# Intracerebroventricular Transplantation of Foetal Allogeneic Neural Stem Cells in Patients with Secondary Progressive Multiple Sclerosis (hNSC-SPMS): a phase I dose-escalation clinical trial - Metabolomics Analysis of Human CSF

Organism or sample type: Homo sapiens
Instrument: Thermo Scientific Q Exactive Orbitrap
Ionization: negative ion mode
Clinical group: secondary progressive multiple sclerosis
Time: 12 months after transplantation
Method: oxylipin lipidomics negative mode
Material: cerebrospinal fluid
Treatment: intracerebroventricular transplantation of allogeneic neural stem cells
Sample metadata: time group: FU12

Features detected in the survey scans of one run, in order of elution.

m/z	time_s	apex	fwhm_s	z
245.9965	197	6.9e4	2	-
364.9313	197	5.9e4	2	-
405.0894	197	5.5e4	2	-
385.0117	197	5.3e4	2	-
359.0216	197	5.2e4	4	-
436.9701	197	4.9e4	2	-
507.0306	197	4.7e4	2	-
559.9966	197	4.5e4	2	-
446.9948	197	3.9e4	2	-
397.0033	197	3.9e4	2	-
215.0044	197	3.9e4	3	-
358.0143	197	3.8e4	2	-
282.9950	197	3.8e4	3	-
368.9772	197	3.7e4	2	-
416.9622	197	3.6e4	2	-
127.0388	197	3.5e4	6	-
355.0289	197	3.4e4	2	-
343.0521	197	2.9e4	2	-
383.0328	197	2.8e4	2	-
377.0042	197	2.8e4	2	-
359.0031	197	2.7e4	3	-
468.9770	197	2.7e4	2	-
627.3756	197	2.7e4	2	-
438.9653	197	2.6e4	2	-
433.0083	197	2.5e4	1	-
228.9660	197	2.3e4	2	-
408.9330	197	2.1e4	2	-
288.0444	197	2.1e4	2	-
320.0328	197	2.2e5	2	-
375.0246	197	1.4e5	2	1
208.9752	197	9.6e4	2	-
321.0301	197	8.2e4	2	-
421.0844	197	7.4e4	2	-
461.9597	197	6.4e4	2	-
561.9755	197	6.3e4	2	1
400.9893	197	5.8e4	2	-
420.9583	197	5.5e4	2	1
453.0122	197	5.4e4	2	-
246.9941	197	4.3e4	2	-
431.0307	197	4.2e4	2	-
405.0532	197	3.6e4	2	-
393.0532	197	3.5e4	2	-
463.9566	197	3.2e4	3	-
595.1215	197	2.7e4	93	-
487.9483	197	2.7e4	2	-
486.9500	197	2.5e4	2	-
409.9314	197	2.5e4	2	-
367.0346	197	2.5e4	2	-
383.0453	197	2.4e4	1	-
345.0319	197	2.3e4	3	-
405.0274	197	2.1e4	2	-
671.1001	197	2.1e4	4	-
241.2171	197	2.1e4	74	-
410.9301	197	2.1e4	2	-
210.9549	197	2.0e4	2	-
227.1650	198	1.0e5	8	1
270.2156	198	2.8e4	9	-
285.2072	198	2.7e4	9	-
391.0732	198	2.5e4	94	-
160.9728	198	2.3e4	22	-
180.9726	198	1.0e5	72	-
283.1918	198	2.3e4	32	-
261.0986	198	2.8e4	12	-
173.0298	198	2.1e4	64	-
136.8934	198	2.1e4	5	-
177.0913	200	3.1e4	5	-
243.1601	200	7.6e4	5	-
374.2451	200	2.1e4	3	-
118.9255	201	4.9e4	4	-
397.2209	201	2.3e4	3	-
329.2335	202	2.1e5	4	-
325.2022	202	2.0e4	2	-
162.8926	202	9.9e4	149	-
217.1123	202	3.4e4	60	-
103.0387	203	2.8e5	39	-
338.9844	203	3.1e5	6	-
510.1191	203	2.1e5	14	-
224.6720	203	1.3e5	1	-
505.9799	203	1.0e5	1	-
141.0656	203	9.7e4	3	-
464.1132	204	2.5e5	33	-
357.0138	204	1.8e5	3	-
221.0482	204	1.6e5	4	-
384.9498	204	1.3e5	3	-
120.0554	204	1.1e5	42	-
375.0240	204	2.3e5	3	-
422.1903	204	2.0e5	4	-
277.0335	204	2.0e5	3	-
225.7567	204	1.6e5	3	-
203.0594	204	1.6e5	15	-
158.9776	204	1.5e5	101	-
150.9874	204	1.4e5	3	-
353.0308	204	1.4e5	2	-
146.9223	204	1.2e5	9	-
600.0259	204	1.2e5	3	-
482.0024	204	1.1e5	4	-
243.0353	204	2.8e5	3	-
381.9663	204	2.1e5	4	-
463.2341	204	2.0e5	5	-
351.0342	204	1.9e5	3	-
512.2687	204	1.9e5	3	-
284.0850	204	1.1e5	4	-
192.9804	204	1.1e5	3	-
729.1788	204	1.1e5	23	-
150.0077	205	2.6e5	3	-
593.1224	205	1.2e5	12	-
118.9609	205	1.1e5	3	-
160.8918	205	8.7e4	99	-
484.9992	205	2.3e5	5	-
117.9274	205	2.2e5	33	-
185.1174	205	1.4e5	3	-
150.0662	205	1.1e5	7	-
149.9357	205	8.3e4	2	-
779.3653	205	1.1e5	1	-
433.9643	205	1.1e5	4	-
530.0424	205	1.2e5	4	-
114.9327	205	8.5e4	23	-
390.2858	206	2.0e5	2	-
123.0551	206	9.1e4	37	-
342.9820	206	8.8e4	2	-
223.6765	206	1.8e5	3	-
224.6709	206	1.2e5	3	-
485.9958	206	8.7e4	2	-
131.0701	206	8.0e4	17	-
164.8944	206	7.4e4	3	-
138.0549	206	5.6e4	2	-
166.9232	206	5.3e4	5	-
321.9819	206	4.0e4	3	-
373.9530	206	2.0e5	6	-
239.6699	206	8.0e4	2	-
339.9842	206	7.9e4	2	-
385.9785	206	6.9e4	2	-
118.9255	206	6.5e4	5	-
430.0059	206	6.3e4	3	-
117.0179	206	6.3e4	1	-
134.8935	206	6.3e4	26	-
201.1129	206	5.7e4	2	-
133.0395	206	5.7e4	3	-
408.9720	206	2.8e4	3	-
173.0811	207	6.4e4	28	-
145.0859	207	6.2e4	29	-
215.0091	207	4.8e4	28	-
164.9561	207	4.8e4	2	-
215.0534	207	4.4e4	11	-
582.1414	207	1.3e5	163	-
384.9823	207	1.0e5	8	-
465.1104	207	6.1e4	52	-
124.0504	207	4.0e4	13	-
105.0444	207	3.9e4	7	-
102.9320	207	3.6e4	2	-
161.0121	207	3.3e4	4	-
655.1599	207	2.3e5	204	1
355.9868	207	6.9e4	4	-
302.9848	207	6.7e4	3	-
121.0394	207	6.4e4	25	-
125.0707	207	5.9e4	4	-
181.0975	207	4.5e4	42	-
265.1425	207	4.4e4	2	-
146.0812	207	4.0e4	8	-
130.9824	207	3.7e4	10	-
409.9703	207	3.2e4	2	-
163.0867	207	3.1e4	34	-
137.0345	207	2.9e4	19	-
552.1492	207	2.7e4	25	-
170.0814	207	2.0e4	20	-
243.1601	208	2.0e5	5	-
162.8924	208	1.0e5	26	-
583.1384	208	9.3e4	32	-
157.0860	208	9.2e4	31	-
279.9080	208	3.8e4	14	-
216.8535	208	3.4e4	16	-
173.0446	208	2.2e4	9	-
119.0602	208	2.1e4	20	-
658.1579	208	4.2e4	18	-
744.1407	208	3.4e4	16	1
124.0391	208	2.8e4	22	-
194.0484	208	2.6e4	19	-
494.1097	208	7.9e4	3	1
498.0933	208	7.1e4	25	-
159.1016	208	4.5e4	33	-
217.1116	208	3.5e4	5	-
151.0866	208	3.0e4	15	-
125.8987	208	2.7e4	3	-
178.9481	208	2.3e4	7	-
204.9660	208	2.1e4	10	-
161.0447	209	3.8e4	19	-
261.9417	209	3.7e4	10	-
136.8930	209	2.7e4	25	-
212.1287	209	2.3e4	23	-
183.1381	209	2.2e4	4	-
346.0541	209	1.2e5	2	-
657.1581	209	1.0e5	63	-
112.0391	209	4.5e4	28	-
273.0980	209	2.5e4	18	-
187.0969	209	1.2e5	26	-
303.9887	209	1.2e5	22	-
164.9263	209	1.1e5	13	-
159.8928	209	7.1e4	25	-
193.0976	209	2.4e4	20	-
131.0603	209	2.4e4	2	-
